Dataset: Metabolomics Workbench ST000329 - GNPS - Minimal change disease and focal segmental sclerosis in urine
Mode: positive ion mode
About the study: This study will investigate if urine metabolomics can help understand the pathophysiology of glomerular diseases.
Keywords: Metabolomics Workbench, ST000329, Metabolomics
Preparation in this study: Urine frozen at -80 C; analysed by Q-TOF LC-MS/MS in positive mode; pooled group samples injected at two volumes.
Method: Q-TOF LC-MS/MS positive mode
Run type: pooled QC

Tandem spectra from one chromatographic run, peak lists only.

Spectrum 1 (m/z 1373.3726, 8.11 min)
(73.0446, 215); (221.0788, 281); (266.9917, 298); (281.0564, 228); (355.0637, 343); (356.0737, 372); (357.0688, 652); (371.0974, 999); (372.1127, 575); (373.0967, 525); (374.0928, 193); (374.1793, 144); (429.0878, 360); (430.0828, 334); (431.0911, 521); (432.0822, 387); (445.1132, 381); (446.1139, 323); (447.1156, 515); (448.1159, 196); (504.1076, 187); (577.1243, 168)

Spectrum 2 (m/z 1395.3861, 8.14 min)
(45.0446, 999); (46.0412, 196); (138.9149, 89); (141.8625, 53); (252.2261, 46); (258.9658, 46); (303.3345, 56); (409.1385, 45); (490.8668, 49); (618.5142, 48); (620.2440, 49); (637.6168, 48); (645.1086, 56); (690.7714, 67); (714.7496, 45); (746.7260, 51); (877.1923, 125); (877.5547, 45); (920.1932, 54); (1023.0207, 49); (1064.5515, 45); (1187.2642, 45)

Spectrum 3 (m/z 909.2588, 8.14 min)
(73.0455, 613); (147.0589, 297); (147.0879, 227); (207.0375, 419); (221.0798, 420); (222.0892, 408); (223.0866, 267); (225.0567, 226); (281.0562, 521); (282.0622, 326); (295.0981, 335); (309.2681, 261); (341.0116, 378); (356.0603, 384); (357.0697, 966); (358.0667, 350); (417.0454, 261); (429.0875, 302); (430.0870, 999); (430.1494, 241); (432.0794, 510); (513.7177, 292)

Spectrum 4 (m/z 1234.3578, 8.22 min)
(53.9288, 179); (60.0772, 223); (221.0817, 237); (237.0784, 418); (281.0494, 370); (295.0968, 333); (295.1538, 139); (355.0700, 635); (371.0969, 718); (371.8544, 110); (386.9815, 117); (429.0891, 999); (429.1743, 197); (429.2226, 141); (445.1192, 837); (453.0126, 94); (503.1080, 658); (519.1334, 202); (725.1765, 93); (753.5264, 125); (1185.3336, 124); (1199.3722, 309)

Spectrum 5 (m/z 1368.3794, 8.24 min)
(212.8183, 150); (221.0667, 164); (281.0490, 178); (325.2669, 158); (355.0682, 999); (356.0727, 174); (371.0903, 584); (372.1008, 506); (415.0388, 150); (429.0840, 334); (431.8219, 289); (445.1052, 451); (445.1460, 372); (445.1892, 160); (479.0138, 164); (503.0915, 660); (519.1162, 185); (537.8948, 291); (617.4284, 152); (746.6087, 153); (799.1562, 308); (825.0964, 174)

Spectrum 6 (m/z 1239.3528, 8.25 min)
(222.0861, 277); (237.0756, 485); (281.0471, 588); (355.0697, 999); (356.0727, 426); (357.0619, 292); (371.0925, 821); (372.0975, 434); (373.1033, 266); (430.0917, 840); (431.0977, 659); (432.0950, 763); (445.1030, 297); (446.0973, 644); (504.1176, 381); (505.1051, 598); (709.3065, 334); (812.4940, 298); (897.8195, 286); (933.9042, 328); (951.1997, 312); (1190.2782, 868)

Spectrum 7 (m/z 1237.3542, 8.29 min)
(237.0812, 296); (281.0476, 316); (283.0573, 205); (295.1068, 251); (355.0673, 229); (356.0605, 264); (357.0584, 259); (369.1157, 205); (371.0955, 556); (372.0777, 244); (374.1033, 233); (429.0801, 999); (430.0998, 243); (432.0744, 502); (445.1140, 345); (446.1129, 235); (461.1422, 401); (503.1014, 582); (504.0814, 374); (505.1028, 277); (688.5814, 159); (1187.2640, 205)

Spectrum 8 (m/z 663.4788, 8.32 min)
(99.0479, 135); (310.3021, 193); (350.1427, 154); (396.7560, 160); (422.2550, 136); (439.1948, 178); (467.9028, 136); (468.2880, 172); (495.2668, 508); (495.5022, 160); (496.0858, 159); (545.6149, 152); (551.3286, 999); (551.8290, 155); (553.8815, 164); (604.0314, 256); (607.3867, 440); (608.1379, 146); (609.5043, 174); (640.6088, 400); (655.0967, 218); (663.4745, 136)

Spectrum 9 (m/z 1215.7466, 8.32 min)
(160.1108, 266); (247.7765, 203); (329.9664, 999); (330.0716, 210); (404.8390, 228); (416.1980, 258); (417.4180, 197); (482.5536, 264); (499.9804, 195); (513.1436, 210); (588.5332, 573); (593.9481, 231); (696.8793, 242); (746.5167, 220); (749.0125, 231); (816.1663, 231); (921.1858, 259); (970.5423, 250); (1012.7316, 307); (1012.7947, 262); (1016.6914, 227); (1148.3977, 309)

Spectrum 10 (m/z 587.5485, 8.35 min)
(57.0766, 228); (80.0559, 436); (91.0495, 396); (100.9104, 89); (165.0874, 177); (195.8253, 76); (217.7495, 216); (316.2650, 108); (318.1450, 87); (332.9572, 90); (338.8422, 76); (339.3472, 92); (373.8341, 89); (413.3470, 126); (439.3036, 170); (462.4882, 77); (506.2840, 77); (525.3404, 191); (525.4089, 71); (542.4601, 85); (587.5530, 999)

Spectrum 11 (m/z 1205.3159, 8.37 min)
(78.9801, 70); (147.0707, 167); (254.2304, 144); (266.9919, 111); (281.0452, 314); (297.0766, 142); (299.0857, 202); (341.0237, 269); (342.0299, 72); (355.0672, 359); (357.0785, 180); (357.1326, 88); (366.8593, 70); (371.0992, 999); (372.1040, 106); (429.0845, 335); (445.1203, 410); (446.1071, 158); (446.1345, 98); (446.2049, 97); (661.5895, 106); (1025.6641, 87)

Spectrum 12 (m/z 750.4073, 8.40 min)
(88.0759, 46); (109.9134, 63); (281.0500, 72); (343.7129, 47); (423.7186, 57); (432.2314, 62); (473.1649, 69); (510.4008, 43); (520.2100, 106); (522.4628, 54); (532.6837, 53); (546.2289, 46); (579.1589, 56); (581.2485, 69); (682.4117, 46); (706.0898, 57); (709.3879, 999); (709.5056, 147); (710.2052, 73); (710.3672, 62); (710.4763, 43); (711.4216, 82)

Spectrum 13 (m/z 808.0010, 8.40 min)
(41.9485, 39); (121.1418, 39); (255.2452, 54); (288.9423, 42); (307.0067, 54); (422.7621, 165); (439.2324, 44); (445.8157, 46); (494.3718, 54); (496.5071, 40); (511.5434, 42); (517.0670, 67); (574.4404, 40); (606.1473, 39); (622.0463, 42); (623.6519, 39); (661.6100, 50); (666.1536, 39); (767.1323, 187); (780.3970, 43); (790.8129, 40); (807.9990, 999)

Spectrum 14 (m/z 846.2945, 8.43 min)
(133.0837, 706); (133.1406, 112); (147.0618, 449); (147.0834, 129); (184.0761, 180); (185.1004, 106); (207.0343, 344); (210.8275, 142); (221.0869, 944); (221.1376, 165); (254.9639, 121); (281.0494, 170); (284.1586, 400); (292.2438, 114); (295.1014, 811); (341.0126, 112); (355.0630, 232); (369.1296, 999); (464.9011, 106); (535.9618, 136); (693.1561, 108); (712.8628, 114)

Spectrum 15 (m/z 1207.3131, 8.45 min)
(260.1058, 157); (283.0471, 303); (342.0380, 148); (344.0129, 240); (355.0798, 422); (356.0706, 170); (357.0622, 525); (371.0978, 999); (372.1015, 838); (373.0955, 540); (374.0989, 285); (429.0964, 493); (431.0818, 629); (444.4598, 217); (445.1139, 665); (446.1159, 366); (447.1176, 650); (503.1086, 380); (519.1499, 184); (541.8770, 223); (803.7707, 201); (1002.5834, 170)

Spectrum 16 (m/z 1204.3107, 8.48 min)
(281.0401, 237); (291.0556, 110); (295.1047, 218); (297.0799, 165); (355.0627, 576); (355.8236, 182); (371.0972, 780); (371.1576, 184); (429.0797, 999); (445.1265, 645); (445.2099, 109); (446.0951, 117); (456.3819, 156); (461.1551, 109); (519.1406, 272); (667.9781, 134); (676.7744, 120); (805.0274, 125); (819.3358, 134); (1073.8279, 111); (1168.6117, 132); (1188.4653, 117)

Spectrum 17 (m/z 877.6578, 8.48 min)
(73.9478, 59); (89.0601, 125); (131.0694, 106); (214.2027, 56); (221.1386, 173); (226.9508, 258); (227.0603, 69); (238.0710, 60); (244.1002, 55); (259.1300, 86); (261.8921, 61); (314.7957, 65); (331.9128, 77); (376.6940, 65); (452.7180, 66); (473.2596, 57); (528.7131, 67); (600.2607, 67); (629.5333, 59); (674.7958, 64); (837.4849, 63); (877.6530, 999)

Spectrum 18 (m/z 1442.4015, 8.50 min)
(207.0238, 39); (221.0826, 355); (223.0721, 47); (281.0504, 130); (295.0999, 58); (341.0148, 67); (355.0689, 999); (355.3580, 43); (369.1136, 130); (371.0990, 994); (371.1762, 115); (372.0978, 64); (429.0869, 740); (430.0939, 40); (445.1172, 689); (503.1096, 437); (503.1825, 77); (519.1251, 148); (577.1299, 134); (725.1667, 45); (877.6743, 47); (1171.0225, 41)

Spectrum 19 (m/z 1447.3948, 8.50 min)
(147.0639, 280); (221.0868, 359); (223.0732, 444); (281.0504, 323); (282.0486, 269); (341.0193, 239); (355.0720, 999); (356.0679, 962); (357.0679, 552); (371.1029, 819); (372.0960, 575); (373.1098, 671); (429.0987, 384); (430.0909, 452); (431.0802, 600); (432.0929, 320); (433.0937, 294); (445.1184, 591); (446.1179, 502); (447.1124, 710); (503.1117, 193); (504.1039, 250)

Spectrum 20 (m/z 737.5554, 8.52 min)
(66.9017, 37); (74.0974, 40); (159.8518, 34); (202.9134, 39); (286.8665, 79); (289.9984, 38); (295.3472, 34); (305.2879, 46); (313.0447, 34); (320.0454, 33); (385.9363, 37); (395.7365, 34); (413.2430, 138); (441.5331, 41); (452.8831, 38); (460.6617, 34); (491.3831, 79); (507.3294, 35); (692.6812, 36); (710.1187, 34); (718.7320, 40); (737.5563, 999)

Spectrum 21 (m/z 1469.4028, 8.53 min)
(45.0452, 999); (45.0592, 248); (269.8662, 63); (280.2970, 63); (417.7106, 82); (461.7083, 127); (528.5332, 93); (556.6022, 88); (561.5733, 134); (640.7693, 70); (657.9797, 83); (670.7735, 72); (694.5554, 72); (707.2286, 83); (708.6165, 84); (708.6653, 78); (717.7775, 98); (732.7659, 64); (733.6068, 78); (947.7173, 62); (1053.9755, 100); (1161.7512, 62)

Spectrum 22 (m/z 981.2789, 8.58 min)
(147.0617, 266); (221.0789, 755); (221.1197, 131); (222.0832, 162); (281.0472, 999); (281.0981, 150); (282.0508, 556); (295.1005, 312); (296.1036, 110); (341.0271, 135); (355.0714, 919); (356.0697, 253); (429.0848, 826); (430.0810, 364); (436.8537, 289); (491.3444, 138); (503.1092, 767); (504.1090, 332); (505.1097, 189); (512.3336, 144); (777.0259, 131); (981.2666, 812)

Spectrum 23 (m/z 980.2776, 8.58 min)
(207.0237, 230); (221.0841, 440); (281.0506, 890); (295.1060, 351); (296.0848, 140); (341.0233, 102); (355.0730, 694); (355.2566, 63); (356.0692, 61); (369.1176, 109); (406.0068, 86); (416.0309, 91); (429.0863, 999); (429.2253, 52); (429.2597, 55); (489.0654, 125); (503.0985, 771); (524.8286, 62); (712.0795, 75); (749.2480, 69); (963.2888, 58); (980.2786, 638)

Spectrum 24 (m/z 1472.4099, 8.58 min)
(43.9847, 74); (45.0459, 999); (78.9295, 66); (82.9128, 62); (95.9919, 77); (245.8074, 68); (280.0200, 71); (312.9135, 72); (319.2447, 77); (411.3837, 92); (426.2538, 62); (499.3670, 63); (598.8018, 82); (621.0020, 65); (728.7302, 66); (821.1295, 82); (844.1185, 82); (876.1933, 71); (879.5120, 76); (934.4481, 65); (995.1109, 160); (1014.9699, 62)

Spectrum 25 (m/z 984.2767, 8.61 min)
(148.0675, 329); (266.9868, 397); (281.0420, 899); (283.0491, 739); (324.9858, 320); (342.0028, 529); (342.3938, 294); (355.0746, 999); (358.0777, 763); (371.1116, 563); (402.9721, 414); (431.0897, 682); (432.0858, 622); (489.2896, 319); (505.1377, 562); (506.1150, 567); (507.0847, 727); (557.1433, 294); (594.7576, 500); (622.9073, 571); (630.7705, 598); (707.1328, 295)

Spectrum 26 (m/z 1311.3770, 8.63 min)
(221.0816, 220); (237.0698, 289); (281.0501, 999); (282.0634, 398); (283.0469, 191); (355.0693, 430); (356.0746, 371); (357.0638, 212); (371.0987, 450); (372.0956, 237); (429.0823, 540); (430.0872, 547); (431.0757, 444); (445.1203, 189); (446.1154, 227); (461.1307, 146); (503.1056, 177); (504.0978, 332); (505.1083, 199); (522.1394, 360); (579.1318, 138); (1113.7065, 172)

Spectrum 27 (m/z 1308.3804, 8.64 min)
(73.0458, 141); (89.0447, 55); (221.0839, 189); (223.0604, 95); (237.0770, 225); (281.0403, 105); (281.0971, 49); (295.0918, 117); (333.1045, 58); (341.0179, 42); (355.0702, 759); (371.1038, 999); (371.2258, 67); (429.0905, 536); (445.1167, 346); (503.1023, 247); (503.1992, 46); (504.1104, 57); (520.1490, 56); (577.1271, 175); (578.1260, 68); (587.2489, 49)

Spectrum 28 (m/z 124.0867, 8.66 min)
(42.0342, 596); (46.9947, 82); (53.0370, 212); (83.0570, 233); (109.0492, 188); (124.0834, 999)

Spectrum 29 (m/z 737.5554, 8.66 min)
(155.0889, 258); (182.1577, 256); (190.0802, 303); (246.0694, 449); (261.9748, 259); (269.8193, 263); (307.2281, 536); (336.6786, 310); (368.7647, 279); (388.7103, 304); (402.7380, 304); (413.2471, 999); (418.8740, 284); (422.0070, 256); (431.9894, 373); (435.7224, 257); (503.8688, 306); (541.8759, 244); (566.5667, 257); (619.4714, 286); (691.5260, 802); (702.9069, 237)

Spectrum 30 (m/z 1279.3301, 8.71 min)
(186.0159, 72); (194.0212, 104); (221.0859, 80); (267.0034, 76); (347.0547, 77); (355.0720, 288); (356.0803, 144); (371.0938, 999); (371.1758, 160); (372.0976, 145); (373.1008, 226); (373.2679, 134); (423.9566, 73); (429.0828, 220); (442.4587, 77); (445.1178, 650); (446.1210, 257); (452.4878, 72); (593.8294, 112); (973.5315, 72); (1109.6241, 123); (1124.2904, 82)

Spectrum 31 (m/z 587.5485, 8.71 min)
(53.9155, 58); (54.9113, 58); (60.9381, 58); (109.8981, 82); (137.1738, 79); (196.1941, 55); (198.1393, 64); (259.8399, 56); (260.0633, 58); (283.1537, 72); (348.6512, 59); (358.1319, 58); (372.8026, 98); (424.2642, 58); (432.9096, 69); (474.1612, 58); (479.2180, 68); (482.6755, 56); (539.2180, 86); (554.7880, 69); (560.0488, 65); (587.5515, 999)

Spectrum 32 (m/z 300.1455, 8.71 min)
(43.0540, 170); (89.0579, 90); (93.0586, 226); (106.0671, 999); (120.8414, 77); (137.8882, 66); (143.9703, 65); (147.0324, 135); (202.8160, 92); (240.1585, 65); (254.1456, 70); (256.7263, 78); (282.1276, 110); (290.9404, 89); (300.1417, 479)

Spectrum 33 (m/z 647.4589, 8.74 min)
(82.9471, 176); (89.0625, 96); (125.0158, 114); (131.8639, 43); (132.1704, 64); (197.7768, 38); (264.2610, 60); (278.1004, 56); (279.2169, 87); (300.3303, 40); (317.6763, 39); (359.9384, 39); (386.0566, 45); (436.3821, 39); (448.7440, 39); (517.6658, 57); (530.3317, 49); (557.7685, 39); (591.3860, 59); (599.1813, 46); (603.0110, 79); (647.4625, 999)

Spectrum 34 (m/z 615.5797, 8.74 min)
(66.9718, 42); (90.0586, 49); (111.0815, 95); (120.0143, 42); (133.0835, 210); (145.9342, 48); (155.1779, 93); (158.9025, 60); (158.9190, 51); (188.9624, 52); (200.0761, 45); (211.1706, 44); (254.0087, 45); (363.4452, 44); (398.3923, 44); (399.3023, 44); (424.7469, 47); (478.1217, 44); (508.3660, 56); (529.0221, 44); (545.8157, 43); (615.5862, 999)

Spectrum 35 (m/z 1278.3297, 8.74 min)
(73.9124, 77); (149.8567, 69); (301.8454, 64); (309.9125, 69); (355.0876, 83); (371.0970, 999); (396.9041, 105); (429.0931, 194); (445.0451, 98); (445.1208, 141); (445.1533, 122); (467.2691, 64); (503.1001, 74); (519.1339, 180); (593.1496, 115); (642.1495, 75); (667.1942, 69); (746.1365, 71); (1071.9478, 70); (1089.5880, 68); (1137.1350, 69); (1142.8162, 131)

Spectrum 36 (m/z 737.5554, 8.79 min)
(117.9451, 60); (130.9361, 109); (133.0148, 60); (133.0813, 105); (165.1617, 60); (199.8440, 59); (254.8244, 60); (266.2280, 60); (287.9483, 66); (291.7238, 63); (298.3139, 56); (361.3685, 67); (405.6956, 65); (418.1465, 60); (436.3517, 143); (438.3534, 71); (465.4963, 60); (472.7874, 61); (498.9309, 72); (637.3420, 60); (685.1180, 72); (737.5649, 999)

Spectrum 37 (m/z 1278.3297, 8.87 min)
(65.0454, 121); (281.0471, 111); (342.8728, 199); (355.0731, 585); (371.1040, 999); (371.2404, 130); (411.4424, 114); (429.0875, 497); (429.1393, 208); (445.1028, 546); (445.2066, 172); (450.7912, 220); (519.1221, 127); (610.2563, 107); (615.5884, 202); (712.0184, 109); (830.0261, 144); (884.8528, 114); (915.5286, 176); (941.7841, 187); (1178.5120, 129); (1192.8865, 111)

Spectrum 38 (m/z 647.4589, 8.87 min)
(49.9871, 28); (57.0706, 31); (148.0309, 30); (150.0927, 42); (168.0162, 26); (330.0821, 26); (344.9521, 28); (396.9496, 30); (409.7518, 37); (411.1279, 30); (427.8415, 26); (459.2955, 91); (470.6559, 31); (497.7506, 27); (548.0126, 28); (591.3887, 54); (591.4426, 43); (591.6232, 38); (625.6204, 27); (645.1401, 26); (647.4584, 999)

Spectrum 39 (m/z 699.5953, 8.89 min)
(57.0708, 801); (71.0881, 580); (85.0990, 158); (97.1022, 163); (99.1175, 263); (105.0021, 999); (105.0380, 100); (107.0147, 146); (111.1185, 135); (123.0015, 107); (155.1691, 219); (211.2364, 270); (253.2923, 183); (285.2371, 78); (311.1681, 89); (313.8184, 84); (411.2721, 198); (429.3040, 181); (463.8380, 75); (590.5093, 100); (614.8041, 89); (675.7816, 100)

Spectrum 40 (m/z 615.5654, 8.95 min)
(51.0197, 130); (67.9635, 129); (89.0586, 176); (99.1370, 110); (102.0660, 999); (222.0582, 258); (269.3231, 141); (305.8706, 177); (318.7898, 440); (321.1668, 118); (336.3461, 330); (380.3487, 122); (404.0405, 385); (413.4717, 117); (438.0396, 137); (488.2109, 112); (508.2494, 127); (590.2180, 143); (595.3907, 127)

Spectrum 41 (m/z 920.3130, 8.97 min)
(49.0772, 69); (108.0370, 105); (143.1856, 68); (200.9224, 68); (207.0301, 103); (221.0813, 999); (221.1534, 163); (233.0432, 64); (281.0678, 91); (295.1023, 270); (321.7533, 65); (332.6747, 84); (369.1143, 280); (370.2892, 63); (452.9772, 64); (522.7528, 100); (567.7603, 114); (603.6461, 70); (727.5369, 75); (735.1497, 63); (854.0640, 65); (895.3247, 100)

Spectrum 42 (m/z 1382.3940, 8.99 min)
(125.9172, 128); (221.0897, 308); (295.1024, 221); (341.0076, 128); (355.0688, 999); (355.3654, 109); (355.6572, 138); (371.1034, 317); (371.1630, 161); (415.2969, 96); (429.0923, 817); (445.1205, 423); (502.4508, 198); (503.1160, 668); (503.2269, 123); (522.4108, 119); (577.1301, 132); (593.1652, 215); (725.1606, 281); (746.6762, 196); (1071.5731, 105); (1110.7699, 298)

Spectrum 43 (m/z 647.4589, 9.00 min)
(99.9551, 46); (132.1746, 45); (177.2188, 49); (191.8828, 45); (226.9857, 87); (233.7394, 45); (246.1427, 43); (292.1313, 50); (324.8862, 46); (327.0723, 45); (385.2140, 145); (385.2725, 57); (389.0240, 45); (438.1488, 49); (449.8037, 45); (482.0616, 45); (485.4868, 105); (486.0530, 76); (629.2891, 45); (629.5630, 107); (643.7812, 67); (647.4532, 999)

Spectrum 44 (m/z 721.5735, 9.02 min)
(42.0338, 120); (57.9838, 19); (59.0588, 150); (157.1334, 18); (159.9412, 25); (223.2163, 19); (297.2921, 20); (320.1194, 19); (397.2747, 486); (397.3486, 63); (397.8424, 31); (398.3860, 30); (490.1368, 19); (494.5898, 19); (512.5452, 19); (580.5268, 40); (586.5240, 20); (607.9309, 27); (616.3301, 19); (669.2125, 24); (717.4706, 18); (721.5796, 999)

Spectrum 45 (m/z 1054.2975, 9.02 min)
(147.0552, 43); (218.2451, 39); (221.0785, 238); (281.0569, 515); (295.1121, 74); (296.1077, 82); (341.0182, 64); (355.0709, 999); (355.1692, 78); (357.3387, 41); (415.0403, 66); (429.0844, 715); (432.7238, 38); (503.1149, 278); (577.1031, 133); (604.4941, 48); (637.1084, 55); (640.0851, 54); (856.4207, 125); (856.4957, 50); (927.9800, 41); (1005.7960, 69)

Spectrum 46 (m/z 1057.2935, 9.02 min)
(73.0474, 180); (147.0651, 134); (207.0279, 293); (208.0191, 109); (221.0780, 476); (222.0892, 199); (223.0775, 244); (281.0533, 321); (282.0404, 135); (295.0978, 295); (341.0267, 173); (355.0684, 591); (356.0691, 999); (357.0657, 345); (429.0972, 304); (430.0835, 148); (431.0950, 180); (504.1133, 311); (505.1335, 149); (506.1151, 164); (816.2103, 139); (1057.2946, 869)

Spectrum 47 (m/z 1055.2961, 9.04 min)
(147.0635, 134); (207.0324, 103); (221.0796, 393); (281.0509, 911); (283.0449, 87); (295.0994, 422); (355.0670, 999); (356.0707, 643); (369.1107, 174); (369.1750, 77); (372.0934, 79); (415.0506, 123); (429.0860, 483); (429.1635, 92); (430.0900, 220); (431.0851, 134); (503.1053, 282); (504.1146, 146); (577.1135, 122); (578.1052, 125); (582.8508, 79); (1055.2819, 542)

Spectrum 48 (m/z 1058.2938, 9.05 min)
(147.0685, 285); (148.0637, 398); (221.0852, 827); (222.0892, 376); (281.0476, 584); (282.0494, 424); (284.0425, 282); (328.9469, 258); (355.0675, 666); (357.0604, 999); (358.0693, 466); (359.0481, 401); (369.1160, 326); (416.0475, 324); (423.4607, 988); (429.0808, 695); (430.0836, 291); (431.0725, 635); (432.0923, 737); (507.0872, 248); (577.1172, 254); (1058.2911, 910)

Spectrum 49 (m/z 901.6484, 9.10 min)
(118.8575, 28); (174.2073, 35); (230.1181, 31); (251.9529, 38); (291.9095, 28); (352.1247, 41); (384.9114, 33); (393.1375, 114); (402.8774, 34); (411.0818, 38); (448.4906, 29); (456.3460, 29); (560.8546, 79); (566.4177, 30); (686.3668, 36); (688.0532, 31); (729.6470, 35); (744.6500, 30); (763.1025, 30); (774.1855, 30); (789.5576, 30); (901.6484, 999)

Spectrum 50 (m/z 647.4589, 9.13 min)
(58.9989, 38); (92.9440, 35); (109.0189, 43); (216.9165, 34); (217.0717, 40); (234.0996, 43); (266.1153, 154); (365.1559, 32); (441.2926, 85); (441.3392, 55); (449.8135, 33); (475.3412, 38); (491.4017, 35); (506.4772, 44); (511.3105, 37); (517.3155, 43); (537.5118, 32); (576.4402, 37); (582.5379, 31); (601.5328, 69); (645.0789, 31); (647.4575, 999)

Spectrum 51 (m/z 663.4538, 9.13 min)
(89.0645, 561); (103.8754, 145); (166.8888, 135); (283.2652, 150); (299.6842, 154); (317.9840, 140); (390.8623, 360); (410.7009, 119); (458.8662, 250); (477.1052, 140); (478.6882, 147); (495.2886, 389); (541.4905, 129); (542.5889, 118); (547.0760, 121); (551.3287, 999); (552.4923, 146); (552.5573, 133); (557.1990, 160); (607.3911, 568); (608.8992, 131); (663.4584, 609)

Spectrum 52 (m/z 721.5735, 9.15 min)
(59.0600, 61); (75.0434, 33); (200.9442, 65); (219.1487, 40); (255.2586, 34); (266.9499, 34); (312.6896, 30); (318.1988, 33); (321.3934, 58); (385.8691, 33); (397.2747, 999); (398.2673, 44); (514.9537, 30); (538.6982, 207); (561.7233, 31); (569.6457, 32); (573.0318, 44); (611.5761, 33); (619.5991, 34); (623.5137, 62); (718.8550, 30); (721.5720, 887)

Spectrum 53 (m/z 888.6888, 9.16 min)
(77.1076, 53); (104.9324, 180); (104.9529, 84); (114.8909, 98); (135.0995, 70); (232.1262, 88); (238.0090, 59); (242.2818, 53); (250.7685, 67); (355.2731, 59); (433.6985, 53); (470.3276, 197); (470.4254, 63); (491.8217, 54); (546.8274, 78); (654.8905, 53); (659.5884, 57); (685.0569, 73); (759.9304, 77); (784.6075, 64); (846.8409, 73); (888.6941, 999)

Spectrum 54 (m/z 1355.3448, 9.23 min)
(281.0470, 898); (343.1019, 199); (355.0800, 599); (355.1388, 182); (356.0696, 424); (357.0696, 217); (371.1140, 606); (372.0990, 840); (373.0999, 727); (374.0922, 825); (416.0296, 357); (429.0752, 999); (445.1100, 550); (445.1540, 478); (446.1133, 725); (446.1740, 212); (447.1246, 350); (504.9778, 396); (520.1308, 485); (659.8719, 277); (912.3324, 362); (1130.9839, 226)

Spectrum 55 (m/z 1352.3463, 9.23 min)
(90.0480, 73); (126.9276, 95); (221.0819, 296); (337.7856, 74); (371.1063, 253); (371.1623, 73); (379.1241, 302); (383.8068, 199); (429.0842, 999); (445.1198, 668); (446.1194, 67); (503.0826, 119); (519.1373, 116); (520.1414, 79); (694.5757, 69); (816.0698, 89); (830.6375, 73); (923.9416, 73); (932.2188, 101); (1040.0287, 124); (1141.7295, 74); (1154.8611, 77)

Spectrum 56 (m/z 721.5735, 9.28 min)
(57.0697, 45); (107.8502, 46); (115.8365, 44); (139.8509, 31); (283.9839, 74); (294.9589, 36); (301.7455, 31); (347.2898, 130); (397.2696, 662); (398.2743, 65); (398.3461, 59); (398.4022, 39); (427.8738, 54); (439.4348, 31); (472.4262, 33); (476.6575, 39); (574.7572, 32); (575.2543, 32); (600.6013, 33); (642.5861, 55); (701.7899, 32); (721.5753, 999)

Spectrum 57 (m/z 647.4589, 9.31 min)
(90.9726, 165); (131.9502, 59); (167.0357, 119); (225.9195, 46); (251.0684, 48); (257.9512, 46); (312.2498, 165); (319.6764, 50); (328.9146, 83); (342.9367, 81); (347.1687, 56); (413.7819, 47); (441.2807, 210); (443.5153, 54); (467.7812, 75); (470.4920, 48); (512.8678, 53); (519.7098, 51); (532.7946, 51); (565.7743, 50); (604.8015, 61); (647.4620, 999)

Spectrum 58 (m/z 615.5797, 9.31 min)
(67.9638, 54); (68.1023, 90); (69.9385, 60); (89.0627, 275); (144.9227, 57); (235.0830, 90); (271.7600, 67); (280.2606, 51); (319.9856, 112); (327.1691, 73); (354.2794, 62); (378.0224, 54); (408.6624, 63); (432.7908, 59); (457.2440, 57); (464.1085, 54); (489.0107, 51); (493.7153, 107); (500.2016, 56); (507.2921, 54); (591.4592, 64); (615.5809, 999)

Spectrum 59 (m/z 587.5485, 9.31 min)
(60.0180, 56); (73.0669, 76); (126.1680, 62); (169.0568, 128); (201.2567, 75); (224.8502, 55); (264.7674, 50); (279.9240, 51); (282.7856, 65); (330.7497, 51); (337.3957, 50); (348.9422, 67); (416.3975, 50); (431.4886, 55); (442.9952, 50); (524.1454, 160); (525.9117, 141); (528.1506, 55); (552.3387, 74); (566.2401, 55); (576.9094, 55); (587.5489, 999)

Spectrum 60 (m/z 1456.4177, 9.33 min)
(237.0843, 331); (295.1070, 503); (297.0847, 378); (325.9634, 231); (355.0787, 440); (371.1006, 999); (385.1797, 173); (429.0747, 989); (439.2797, 158); (494.0966, 271); (503.1012, 690); (520.2339, 164); (577.1158, 274); (611.1888, 221); (651.1426, 189); (721.5542, 212); (725.1576, 363); (749.5303, 330); (864.2478, 165); (874.3756, 175); (1054.7721, 330); (1111.3475, 351)

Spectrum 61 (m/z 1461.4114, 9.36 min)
(221.0937, 191); (237.0722, 201); (238.0706, 504); (282.0466, 811); (297.0982, 395); (355.0645, 757); (372.1025, 427); (373.0968, 295); (373.1679, 244); (374.0949, 206); (375.0939, 512); (429.0776, 659); (430.1033, 342); (430.1546, 189); (430.7845, 218); (431.0673, 999); (443.1284, 226); (503.1120, 322); (505.1024, 281); (506.1016, 183); (521.1527, 236); (1109.6785, 217)

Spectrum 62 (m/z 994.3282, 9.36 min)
(147.0635, 58); (207.0263, 137); (221.0839, 999); (221.2064, 49); (261.0600, 76); (295.1064, 509); (295.1798, 86); (324.2454, 86); (324.2871, 54); (355.0617, 120); (369.1118, 438); (369.1653, 75); (429.1006, 95); (443.1196, 122); (664.7514, 51); (723.8520, 54); (817.2167, 78); (867.2202, 52); (912.7588, 65); (925.7587, 61); (958.9184, 97); (994.3156, 103)

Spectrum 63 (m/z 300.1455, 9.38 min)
(45.0350, 495); (57.9969, 192); (87.0718, 425); (89.0544, 197); (89.0749, 239); (102.1199, 176); (106.0663, 999); (135.8381, 197); (142.1556, 453); (197.2103, 193); (199.8488, 175); (292.7533, 175)
